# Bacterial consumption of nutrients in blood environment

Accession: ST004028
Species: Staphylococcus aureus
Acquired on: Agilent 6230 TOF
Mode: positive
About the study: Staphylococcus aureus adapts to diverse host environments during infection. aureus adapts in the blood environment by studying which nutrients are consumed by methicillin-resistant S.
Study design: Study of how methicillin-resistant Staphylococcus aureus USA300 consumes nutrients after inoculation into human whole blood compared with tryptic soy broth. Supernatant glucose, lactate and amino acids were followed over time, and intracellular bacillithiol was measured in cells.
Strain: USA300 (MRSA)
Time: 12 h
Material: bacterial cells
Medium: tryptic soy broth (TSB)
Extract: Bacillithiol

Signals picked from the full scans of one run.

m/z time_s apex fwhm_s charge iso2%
190.049 459 1.8e5 134 - -
173.033 459 1.3e5 135 - -
147.078 471 6.4e4 21 1 -
145.110 474 9.1e4 61 - -
82.034 490 7.2e4 149 - -
65.019 490 5.4e4 148 - -
180.103 493 4.6e5 158 - -
205.065 493 7.8e4 82 - -
164.091 493 5.5e4 162 - -
122.058 496 4.7e6 150 1 -
105.043 496 3.3e6 150 - -
64.017 496 2.0e6 150 - -
81.032 496 1.9e6 151 - -
139.075 496 1.6e6 151 1 -
163.087 496 6.4e5 160 - -
146.071 496 2.9e5 161 - -
197.120 496 9.7e4 157 - -
246.093 497 7.2e4 80 1 -
367.246 498 3.0e5 96 - -
106.045 499 1.8e5 147 1 -
101.073 499 6.4e4 65 - -
263.108 499 5.0e4 81 1 -
368.249 501 7.8e4 98 - -
261.099 502 6.4e4 52 - -
60.055 503 8.5e4 88 - -
130.161 509 3.5e5 85 1 -
256.166 513 5.8e4 29 - -
74.098 514 1.2e6 55 1 -
256.175 514 5.7e4 49 1 -
106.953 514 5.4e4 40 - -
74.090 516 1.2e6 29 1 -
115.116 516 6.5e4 29 1 -
115.124 517 6.3e4 52 - -
160.139 518 2.0e5 31 1 -
106.943 519 5.7e4 29 - -
483.323 520 9.6e4 16 2 -
475.336 520 7.8e4 16 2 -
927.661 521 2.1e5 14 1 17
943.635 521 1.2e5 13 1 24
483.313 521 1.0e5 16 2 -
475.327 521 7.6e4 19 2 -
121.043 522 4.8e5 29 - -
200.077 523 2.5e5 20 1 8
184.102 523 1.6e5 24 - -
200.065 524 2.6e5 20 1 8
160.128 524 2.1e5 26 - -
184.090 524 1.6e5 20 - -
96.998 525 1.2e6 29 1 -
162.107 525 3.0e5 26 - -
176.099 525 1.9e5 14 - -
79.993 526 1.2e6 38 1 8
97.008 526 1.2e6 38 1 -
162.119 526 3.0e5 24 - -
121.019 526 2.5e5 38 - -
176.111 526 1.8e5 14 - -
155.042 527 2.0e5 29 - -
138.037 528 4.8e5 38 - -
155.053 528 2.0e5 38 - -
60.080 528 6.0e4 143 - -
59.052 529 1.1e6 29 - -
76.070 529 7.5e5 29 1 -
100.076 529 1.2e5 29 - -
134.111 529 6.3e4 29 - -
247.165 529 5.3e4 29 - -
117.087 530 4.6e5 29 - -
121.009 530 2.6e5 29 - -
146.111 530 1.5e5 17 - -
60.074 530 5.7e4 29 - -
99.006 531 8.9e4 38 - -
247.176 531 5.0e4 37 - -
146.123 532 1.5e5 15 - -
177.143 532 1.1e5 7 - -
79.984 533 1.3e6 29 - -
138.026 533 4.9e5 29 - -
239.104 533 2.1e5 29 1 -
102.121 533 2.0e5 18 1 -
399.121 533 1.1e5 29 - -
81.981 533 9.5e4 29 - -
98.997 533 9.2e4 29 - -
277.061 533 8.7e4 29 - -
239.114 534 2.0e5 54 1 8
102.131 534 2.0e5 21 1 -
156.048 535 3.4e6 16 1 8
399.131 535 1.1e5 38 1 11
277.073 535 8.5e4 37 1 -
156.037 536 3.6e6 10 1 8
140.063 536 1.1e6 10 1 -
181.092 536 2.6e5 12 - -
198.107 536 1.8e5 13 1 -
346.210 536 5.7e4 9 - -
346.221 537 6.0e4 8 - -
122.928 537 5.5e4 28 - -
273.130 541 5.4e6 13 1 9
224.037 541 6.2e4 12 1 -
247.244 541 5.2e4 37 1 -
341.118 542 9.1e4 13 1 10
458.195 544 1.0e5 10 1 10
390.208 545 3.1e5 10 1 10
575.272 545 6.8e4 9 1 12
507.286 547 1.0e6 11 1 10
